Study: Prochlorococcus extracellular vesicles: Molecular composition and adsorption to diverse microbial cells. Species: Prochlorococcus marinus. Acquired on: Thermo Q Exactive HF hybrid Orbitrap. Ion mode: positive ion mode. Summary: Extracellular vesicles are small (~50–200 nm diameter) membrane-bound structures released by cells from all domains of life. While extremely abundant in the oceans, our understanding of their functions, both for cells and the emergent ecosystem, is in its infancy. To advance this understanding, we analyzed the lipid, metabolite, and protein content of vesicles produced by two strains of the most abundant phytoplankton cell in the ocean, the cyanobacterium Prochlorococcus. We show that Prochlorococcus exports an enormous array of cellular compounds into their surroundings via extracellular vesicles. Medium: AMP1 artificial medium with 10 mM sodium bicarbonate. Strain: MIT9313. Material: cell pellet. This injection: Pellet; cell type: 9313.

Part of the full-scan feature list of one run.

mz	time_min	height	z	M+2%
242.098	11.10	1.1e5	-	-
153.051	11.10	7.7e4	-	-
323.105	11.10	7.5e4	-	-
197.096	11.12	3.5e5	-	-
238.123	11.12	2.6e5	-	-
195.078	11.12	1.4e5	-	-
264.081	11.12	1.1e5	-	-
214.119	11.13	2.0e5	-	-
255.086	11.13	1.5e5	-	-
134.101	11.13	8.1e4	-	-
87.092	11.15	4.0e5	-	-
131.082	11.15	3.2e5	-	-
126.103	11.15	2.6e5	-	-
202.180	11.15	2.4e5	-	-
113.108	11.15	1.0e5	-	-
95.061	11.16	7.4e5	1	-
268.052	11.16	6.6e5	1	11
363.095	11.16	1.4e5	-	-
341.113	11.16	1.4e5	-	-
422.119	11.16	1.4e5	-	-
325.081	11.16	1.2e5	-	-
296.589	11.16	9.3e4	-	-
187.103	11.16	8.5e4	-	-
190.155	11.16	8.0e4	-	-
180.054	11.16	7.0e4	-	-
463.166	11.18	2.1e5	-	-
427.212	11.18	1.0e5	-	-
475.179	11.18	7.9e4	-	-
497.140	11.18	7.4e4	-	-
273.148	11.18	7.1e4	-	-
230.999	11.18	6.9e4	-	-
157.080	11.18	6.6e4	-	-
311.102	11.20	5.0e5	1	16
246.091	11.20	4.6e5	-	-
247.140	11.20	3.0e5	-	-
288.149	11.20	2.1e5	-	-
710.245	11.20	1.4e5	-	-
274.059	11.20	1.1e5	-	-
233.089	11.20	7.8e4	-	-
449.194	11.20	7.8e4	-	-
351.050	11.20	7.1e4	-	-
222.024	11.20	6.7e4	-	-
441.184	11.21	5.8e5	1	-
292.058	11.21	4.2e5	-	-
309.069	11.21	2.6e5	-	-
481.151	11.21	1.9e5	-	-
409.073	11.21	1.6e5	-	-
439.062	11.21	1.5e5	-	-
688.273	11.21	1.4e5	-	-
366.610	11.21	1.4e5	-	-
503.135	11.21	1.3e5	-	-
270.076	11.21	1.1e5	-	-
187.104	11.21	1.0e5	-	-
334.118	11.21	8.0e4	-	-
100.022	11.21	7.9e4	-	-
351.082	11.23	4.1e5	1	34
165.064	11.23	2.3e5	-	-
143.027	11.23	1.5e5	-	-
482.154	11.23	1.1e5	-	-
395.072	11.23	1.1e5	-	-
313.118	11.23	1.0e5	-	-
245.083	11.23	9.3e4	-	-
367.060	11.23	8.9e4	-	-
314.165	11.23	8.3e4	-	-
170.075	11.23	7.9e4	-	-
332.050	11.23	7.2e4	-	-
262.086	11.24	2.8e5	-	-
233.113	11.24	1.4e5	-	-
171.022	11.24	1.2e5	-	-
521.134	11.24	1.2e5	-	-
386.599	11.24	9.1e4	-	-
186.160	11.24	8.9e4	-	-
294.055	11.24	8.5e4	-	-
352.046	11.24	7.8e4	-	-
296.117	11.24	6.6e4	-	-
121.040	11.26	6.4e5	-	-
168.113	11.26	2.8e5	-	-
290.135	11.26	2.6e5	-	-
350.048	11.26	2.3e5	-	-
236.080	11.26	2.0e5	-	-
184.090	11.26	1.5e5	-	-
185.098	11.26	1.4e5	-	-
337.185	11.26	1.2e5	-	-
417.222	11.26	1.2e5	-	-
408.039	11.26	1.0e5	-	-
93.045	11.26	1.0e5	-	-
120.102	11.26	8.9e4	-	-
293.060	11.26	8.8e4	-	-
411.070	11.26	8.4e4	-	-
301.574	11.26	7.8e4	-	-
110.055	11.26	7.5e4	-	-
155.137	11.26	7.4e4	-	-
244.112	11.26	6.9e4	-	-
134.081	11.27	1.8e5	-	-
183.072	11.27	8.1e4	-	-
410.074	11.27	7.3e4	-	-
132.077	11.29	6.7e4	-	-
323.064	11.30	3.7e5	-	-
237.987	11.30	2.7e5	-	-
141.139	11.30	1.4e5	-	-
